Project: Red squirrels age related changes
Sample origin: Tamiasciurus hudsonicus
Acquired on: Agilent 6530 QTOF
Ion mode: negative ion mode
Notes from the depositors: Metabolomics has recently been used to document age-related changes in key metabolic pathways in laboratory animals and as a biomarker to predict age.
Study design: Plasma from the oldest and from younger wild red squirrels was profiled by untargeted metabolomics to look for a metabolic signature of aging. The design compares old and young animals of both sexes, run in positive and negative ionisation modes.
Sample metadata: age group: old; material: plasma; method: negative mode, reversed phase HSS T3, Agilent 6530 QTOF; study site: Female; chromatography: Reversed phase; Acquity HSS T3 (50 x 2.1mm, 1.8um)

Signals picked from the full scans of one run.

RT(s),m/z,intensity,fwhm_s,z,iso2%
15,146.940,1.2e3,8,-,-
27,146.940,1.4e3,5,-,-
30,257.819,4.0e3,3,-,-
30,164.836,3.5e3,3,-,-
30,197.807,1.7e3,2,-,-
30,259.815,1.4e3,4,-,-
30,146.936,1.3e3,4,-,-
30,148.949,4.4e3,3,1,-
30,164.929,2.0e3,27,-,-
30,272.958,1.9e3,2,-,-
30,288.936,1.4e3,3,-,-
31,161.046,1.3e3,9,-,-
31,294.953,7.3e3,4,1,19
31,102.956,6.6e3,2,-,-
31,131.082,3.0e3,2,-,-
31,242.942,2.2e3,4,-,-
31,378.919,2.2e3,2,-,-
31,394.892,2.0e3,2,-,-
31,216.936,1.9e3,3,-,-
32,199.069,5.1e3,5,-,-
32,403.031,4.8e3,3,-,-
32,335.044,4.4e3,3,-,-
32,566.903,4.1e3,2,-,-
32,498.916,4.0e3,2,-,-
32,634.889,3.5e3,2,-,-
32,267.056,3.0e3,3,-,-
32,702.879,2.6e3,2,1,-
32,770.865,2.2e3,2,-,-
32,426.923,1.6e3,2,-,-
32,417.047,1.6e3,2,-,-
32,514.892,1.6e3,3,-,-
32,485.035,1.6e3,2,-,-
32,446.905,1.5e3,3,-,-
32,650.869,1.5e3,2,-,-
32,838.857,1.4e3,2,-,-
32,674.981,6.9e3,3,1,-
32,606.995,6.5e3,3,1,-
32,539.007,5.6e3,3,1,-
32,742.969,5.2e3,3,-,-
32,471.020,5.0e3,3,-,-
32,810.954,4.5e3,3,-,-
32,878.937,3.4e3,3,-,-
32,946.921,2.9e3,3,-,-
32,562.898,2.4e3,2,-,-
32,621.009,1.8e3,2,-,-
32,688.996,1.8e3,3,-,-
32,815.856,1.6e3,2,-,-
32,553.024,1.6e3,2,-,-
32,949.834,1.5e3,2,-,-
32,883.844,1.4e3,2,-,-
33,970.818,8.0e3,2,-,-
33,827.355,7.9e3,2,-,-
33,936.823,7.7e3,2,-,-
33,876.825,7.5e3,2,-,-
33,861.349,7.3e3,2,2,-
33,929.339,7.0e3,2,2,-
33,963.332,6.6e3,2,-,-
33,895.344,6.5e3,2,-,-
33,997.325,5.8e3,2,2,-
33,725.374,5.0e3,2,-,-
33,698.869,4.5e3,2,-,-
33,835.890,4.0e3,2,-,-
33,691.380,3.1e3,2,-,-
33,869.338,3.0e3,2,-,-
33,937.325,2.8e3,2,-,-
33,835.341,2.8e3,2,-,-
33,801.350,2.6e3,2,-,-
33,400.909,6.7e3,3,-,-
33,332.921,6.0e3,3,-,-
33,264.934,3.4e3,3,-,-
33,538.887,1.8e3,2,-,-
34,458.877,7.3e3,2,-,-
34,186.928,3.8e3,2,-,-
34,579.872,2.9e3,2,-,-
34,172.941,6.4e3,2,-,-
34,300.886,4.2e3,2,-,-
35,160.915,8.3e3,2,-,-
35,358.842,4.2e3,2,-,-
37,556.602,2.5e3,4,-,-
37,95.014,1.7e3,4,-,-
37,118.050,7.0e3,4,-,-
37,108.902,1.7e3,5,-,-
38,131.039,2.7e3,4,-,-
38,504.630,4.3e3,5,-,-
38,103.005,3.6e3,7,-,-
38,558.593,3.6e3,4,-,-
39,323.078,8.1e3,2,-,-
39,502.631,5.3e3,3,-,-
39,957.970,4.3e3,7,1,-
39,129.019,4.0e3,5,-,-
39,306.969,3.5e3,4,-,-
39,368.864,2.2e3,3,-,-
39,152.994,2.0e3,4,-,-
39,226.815,1.5e3,4,-,-
39,89.024,7.9e3,4,-,-
39,250.949,6.7e3,4,-,-
39,252.943,4.8e3,5,-,-
39,75.009,2.6e3,4,-,-
39,117.019,2.4e3,3,-,-
39,59.015,1.7e3,4,-,-
